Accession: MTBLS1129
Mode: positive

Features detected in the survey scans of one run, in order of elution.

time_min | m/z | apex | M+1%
10.61 | 257.939 | 1.4e4 | -
10.61 | 364.256 | 1.3e4 | -
10.61 | 331.843 | 1.3e4 | -
10.61 | 405.786 | 1.3e4 | 55
10.61 | 752.051 | 1.2e4 | -
10.61 | 720.580 | 1.2e4 | -
10.61 | 780.062 | 1.2e4 | -
10.61 | 743.589 | 1.1e4 | -
10.61 | 383.788 | 1.1e4 | -
10.61 | 729.581 | 1.1e4 | -
10.61 | 405.287 | 1.1e4 | -
10.61 | 806.085 | 1.1e4 | -
10.61 | 490.812 | 1.0e4 | -
10.61 | 736.584 | 1.0e4 | -
10.61 | 381.742 | 1.0e4 | 45
10.61 | 785.066 | 1.0e4 | 64
10.61 | 416.790 | 9.5e3 | -
10.61 | 216.950 | 9.0e3 | -
10.61 | 360.221 | 8.8e3 | -
10.61 | 776.053 | 8.5e3 | -
10.61 | 461.799 | 7.9e3 | -
10.61 | 822.638 | 7.2e3 | -
10.61 | 223.990 | 7.1e3 | -
10.61 | 738.525 | 7.0e3 | -
10.61 | 456.757 | 6.9e3 | -
10.61 | 346.259 | 6.5e3 | -
10.61 | 594.485 | 6.3e3 | -
10.61 | 492.342 | 5.9e3 | -
10.61 | 497.198 | 5.2e3 | -
10.61 | 526.287 | 5.0e3 | -
10.61 | 489.752 | 4.9e3 | -
10.61 | 655.562 | 4.0e3 | -
10.61 | 247.894 | 2.4e4 | -
10.61 | 702.536 | 2.4e4 | -
10.61 | 343.288 | 2.3e4 | -
10.61 | 627.531 | 2.1e4 | 37
10.61 | 380.268 | 2.1e4 | 37
10.61 | 700.521 | 2.1e4 | -
10.61 | 605.550 | 1.9e4 | 41
10.61 | 392.274 | 1.8e4 | -
10.61 | 721.581 | 1.6e4 | -
10.61 | 248.900 | 1.5e4 | -
10.61 | 242.913 | 1.5e4 | -
10.61 | 575.506 | 1.2e4 | 39
10.61 | 421.230 | 1.2e4 | -
10.61 | 393.271 | 1.1e4 | -
10.61 | 765.060 | 1.1e4 | 77
10.61 | 361.272 | 1.1e4 | -
10.61 | 394.750 | 1.1e4 | -
10.61 | 800.625 | 1.1e4 | -
10.61 | 357.301 | 9.8e3 | -
10.61 | 370.750 | 9.4e3 | -
10.61 | 730.582 | 9.2e3 | -
10.61 | 701.538 | 8.6e3 | -
10.61 | 611.539 | 8.5e3 | -
10.61 | 773.054 | 8.2e3 | -
10.61 | 360.844 | 8.0e3 | -
10.61 | 369.742 | 7.8e3 | -
10.61 | 778.058 | 7.5e3 | -
10.61 | 716.515 | 7.4e3 | -
10.61 | 486.743 | 7.0e3 | -
10.61 | 629.545 | 6.8e3 | -
10.61 | 831.698 | 6.6e3 | -
10.61 | 382.750 | 6.5e3 | -
10.61 | 522.357 | 6.1e3 | -
10.61 | 264.268 | 6.0e3 | -
10.61 | 476.304 | 5.6e3 | -
10.61 | 625.513 | 5.3e3 | -
10.61 | 173.930 | 5.0e3 | -
10.61 | 145.980 | 4.8e3 | -
10.61 | 472.234 | 4.8e3 | -
10.61 | 462.824 | 4.0e3 | -
10.62 | 407.755 | 2.4e4 | 44
10.62 | 100.957 | 2.0e4 | -
10.62 | 577.519 | 1.9e4 | 46
10.62 | 379.250 | 1.8e4 | 40
10.62 | 347.817 | 1.6e4 | -
10.62 | 143.980 | 1.5e4 | -
10.62 | 299.890 | 1.3e4 | -
10.62 | 372.778 | 1.0e4 | -
10.62 | 472.733 | 9.8e3 | 60
10.62 | 420.764 | 9.2e3 | -
10.62 | 471.721 | 8.3e3 | -
10.62 | 343.785 | 7.6e3 | -
10.62 | 370.246 | 7.3e3 | -
10.62 | 300.892 | 6.3e3 | -
10.62 | 434.310 | 6.2e3 | 71
10.62 | 419.758 | 6.0e3 | -
10.62 | 217.107 | 4.8e3 | -
10.62 | 599.500 | 4.7e3 | -
10.62 | 479.722 | 3.8e3 | -
10.62 | 202.894 | 3.8e3 | -
10.62 | 359.166 | 3.6e3 | -
10.62 | 394.282 | 3.5e3 | -
10.62 | 265.900 | 6.1e3 | -
10.62 | 363.789 | 4.8e3 | -
10.62 | 463.265 | 4.6e3 | -
10.62 | 486.248 | 4.0e3 | -
10.63 | 124.957 | 1.9e4 | -
10.63 | 953.432 | 1.2e4 | -
